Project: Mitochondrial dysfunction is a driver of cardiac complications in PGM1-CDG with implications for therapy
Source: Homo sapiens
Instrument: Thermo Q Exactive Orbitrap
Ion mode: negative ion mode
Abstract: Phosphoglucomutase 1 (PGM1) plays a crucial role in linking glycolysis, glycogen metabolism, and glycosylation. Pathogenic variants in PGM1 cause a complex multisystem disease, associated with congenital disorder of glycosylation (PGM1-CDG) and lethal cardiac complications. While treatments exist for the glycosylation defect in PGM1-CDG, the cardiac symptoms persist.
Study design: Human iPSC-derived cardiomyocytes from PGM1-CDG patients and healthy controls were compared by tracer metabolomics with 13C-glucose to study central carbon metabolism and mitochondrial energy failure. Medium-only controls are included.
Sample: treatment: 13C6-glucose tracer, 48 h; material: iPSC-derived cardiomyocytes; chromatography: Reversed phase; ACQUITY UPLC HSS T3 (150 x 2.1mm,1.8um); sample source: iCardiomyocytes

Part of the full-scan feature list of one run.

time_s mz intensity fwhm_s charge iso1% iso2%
539 94.925 1.7e6 10 - - -
539 156.925 1.5e6 10 - - -
539 231.803 1.5e6 9 - - -
539 228.803 1.3e6 9 - - -
539 236.804 8.6e5 9 - - -
539 238.801 8.3e5 9 - - -
539 238.796 7.2e5 9 - - -
539 252.905 4.8e5 10 - - -
539 216.928 3.9e6 11 - - -
539 210.931 1.2e6 3 - - -
539 336.886 7.9e5 5 - - -
539 274.887 6.9e5 5 - - -
539 434.864 6.0e5 5 - - -
539 198.918 5.5e5 14 - - -
540 89.024 1.3e7 2 - - -
540 91.031 5.8e6 2 - - -
540 211.929 6.9e5 5 - - -
540 187.885 5.6e5 3 - - -
540 197.808 1.3e7 6 1 3 -
540 195.811 1.0e7 6 - - -
540 255.890 2.0e6 3 - - -
540 249.892 1.3e6 3 - - -
540 253.890 1.2e6 2 - - -
540 252.891 9.9e5 3 - - -
540 251.890 7.6e5 3 - - -
540 254.891 7.3e5 3 - - -
540 257.893 6.6e5 3 - - -
540 116.973 5.4e5 4 - - -
541 128.011 1.4e7 5 - - -
541 130.008 5.1e6 4 - - -
541 125.001 1.6e6 5 1 12 33
541 134.897 6.5e5 6 - - -
541 127.008 6.1e5 6 - - -
541 257.888 5.5e5 3 - - -
541 183.931 5.0e5 5 - - -
541 129.039 2.3e6 4 - - -
541 399.948 1.4e6 6 1 21 68
541 151.990 1.1e6 7 - - -
541 184.929 5.4e5 6 - - -
542 149.993 3.1e6 8 - - -
543 119.035 6.7e6 34 1 6 -
543 134.897 7.6e5 5 - - -
543 204.048 6.5e6 3 - - -
543 93.039 7.0e5 14 - - -
543 74.024 5.4e5 10 - - -
544 174.037 5.0e6 4 - - -
544 212.075 4.4e6 7 - - -
544 206.055 2.7e6 3 - - -
544 184.073 2.1e6 3 - - -
545 182.066 5.3e6 9 1 12 -
545 322.081 4.8e5 11 - - -
545 205.051 1.0e6 14 - - -
546 90.019 1.7e6 14 - - -
546 240.996 8.6e5 17 - - -
547 249.988 8.4e5 11 - - -
547 189.008 6.4e5 18 - - -
547 204.048 7.7e6 11 - - -
547 206.055 3.2e6 8 - - -
547 203.083 1.4e6 17 - - -
547 92.044 7.7e5 6 - - -
547 335.035 5.1e5 13 - - -
548 174.037 7.4e6 5 - - -
548 259.022 1.3e6 18 - - -
548 223.032 7.5e5 14 - - -
548 201.038 5.4e5 14 - - -
548 203.045 4.9e5 13 - - -
548 190.011 1.0e7 19 - - -
548 187.001 1.4e6 19 1 19 -
548 334.037 5.8e5 14 - - -
548 355.207 5.3e5 18 - - -
548 296.056 5.0e5 15 - - -
549 129.032 1.6e6 3 1 8 -
549 241.994 7.1e5 15 - - -
550 279.935 5.5e5 17 - - -
551 87.009 3.2e6 11 - - -
551 144.045 4.9e5 17 - - -
551 227.960 1.2e7 10 1 5 3
552 116.929 1.6e7 11 - - -
552 228.960 1.3e6 9 - - -
552 218.067 1.1e6 10 1 19 -
553 174.037 8.5e6 5 - - -
553 221.077 8.1e6 9 1 6 -
553 225.966 6.6e5 9 - - -
553 144.030 5.9e5 16 - - -
553 243.059 1.1e7 12 - - -
553 257.078 7.1e6 9 1 12 -
553 235.924 9.5e5 14 - - -
554 92.036 2.5e6 10 - - -
554 234.925 1.0e6 14 - - -
554 132.049 6.8e5 13 - - -
554 209.971 5.7e5 22 - - -
555 164.012 3.6e6 14 - - -
555 129.032 1.8e6 7 - - -
555 131.045 7.1e5 11 - - -
555 115.921 1.5e7 10 - - -
555 226.012 1.0e7 13 1 5 -
555 166.009 1.2e6 14 - - -
556 141.017 1.4e7 10 - - -
556 174.037 9.8e6 17 1 3 2
556 128.033 3.9e6 7 - - -
556 188.022 2.5e6 19 - - -
556 171.028 1.6e6 29 - - -
556 240.049 1.5e6 12 - - -
556 237.924 1.5e6 13 - - -
556 128.039 1.1e6 7 - - -
556 276.996 1.0e6 10 - - -
556 231.926 8.0e5 14 - - -
556 236.925 6.8e5 12 - - -
556 233.924 6.7e5 10 - - -
556 239.926 5.8e5 13 - - -
556 128.050 5.8e5 9 - - -
556 173.034 5.7e5 28 - - -
556 244.062 5.5e5 13 - - -
556 207.975 1.5e6 25 - - -
556 208.973 1.1e6 25 - - -
556 242.055 6.0e5 10 - - -
557 279.059 3.1e6 10 1 12 -
557 292.068 1.7e6 11 1 22 27
557 99.009 9.1e5 25 - - -
557 287.052 7.8e5 10 - - -
557 224.023 1.6e6 9 - - -
557 243.976 8.5e5 9 - - -
557 211.042 5.1e5 10 - - -
558 115.921 1.5e7 2 - - -
559 111.020 8.3e5 37 - - -
559 187.991 5.8e5 9 - - -
559 210.038 6.7e6 9 - - -
559 247.994 3.3e6 11 - - -
559 244.974 6.2e5 10 - - -
560 78.959 6.1e6 59 - - -
560 211.993 3.3e6 28 - - -
560 185.994 1.6e6 11 - - -
560 206.077 1.6e6 10 - - -
560 238.033 9.4e5 9 - - -
560 132.030 8.1e5 30 - - -
560 254.064 5.5e5 7 - - -
560 103.040 1.5e7 7 - - -
560 128.038 2.0e6 10 - - -
561 201.017 5.3e5 14 - - -
562 256.040 5.5e5 19 - - -
563 218.064 1.1e6 16 - - -
563 99.009 1.0e6 2 - - -
563 298.142 6.3e5 25 - - -
564 174.016 8.8e6 14 - - -
564 171.006 5.2e6 14 1 6 -
564 202.032 1.5e6 22 - - -
564 213.908 1.1e6 20 - - -
564 208.983 5.0e5 26 - - -
564 154.928 1.5e6 17 - - -
564 211.929 7.4e5 19 - - -
566 130.957 7.6e5 19 - - -
566 280.168 7.0e5 17 - - -
566 275.045 6.3e5 12 - - -
567 235.973 6.4e6 13 - - -
567 216.928 1.3e6 19 - - -
567 306.069 7.6e5 9 - - -
567 307.079 5.4e6 6 - - -
567 316.978 8.1e5 21 - - -
567 300.048 4.7e5 16 - - -
568 234.976 1.1e7 46 1 6 38
568 178.973 5.1e6 21 - - -
568 271.940 6.7e5 19 - - -
568 212.910 6.5e5 24 - - -
568 260.975 6.3e5 16 - - -
568 158.939 6.1e5 97 - - -
568 238.969 6.0e5 46 - - -
568 87.009 1.6e7 12 - - -
568 217.003 1.8e6 53 - - -
568 194.095 1.6e6 37 - - -
568 317.976 1.1e6 18 - - -
568 196.092 5.6e5 36 - - -
570 208.950 1.0e6 44 - - -
570 174.947 6.6e5 17 - - -
574 75.009 3.0e6 141 - - -
574 99.009 1.1e6 20 - - -
574 80.917 9.0e5 12 - - -
574 78.919 6.7e5 12 - - -
574 105.019 5.9e5 54 - - -
576 306.066 5.2e5 9 - - -
577 103.040 1.6e7 3 - - -
578 115.921 1.7e7 3 - - -
578 405.056 8.0e5 18 - - -
578 428.042 6.4e5 22 1 35 -
579 306.067 1.0e6 11 - - -
579 100.004 5.5e5 111 - - -
579 330.054 4.8e5 21 - - -
580 306.068 7.7e5 13 - - -
580 360.122 9.0e5 20 1 33 -
580 641.163 5.3e5 14 - - -
581 330.064 7.2e6 20 - - -
581 333.074 1.2e6 20 - - -
582 328.058 1.0e7 21 1 21 -
582 332.071 2.8e6 21 - - -
582 406.060 2.5e6 18 1 39 -
582 312.085 1.7e6 17 - - -
582 639.156 9.9e5 14 - - -
582 274.095 9.6e5 17 1 32 -
582 640.159 6.8e5 13 - - -
582 615.167 4.1e6 11 1 58 7
582 404.053 3.5e6 19 - - -
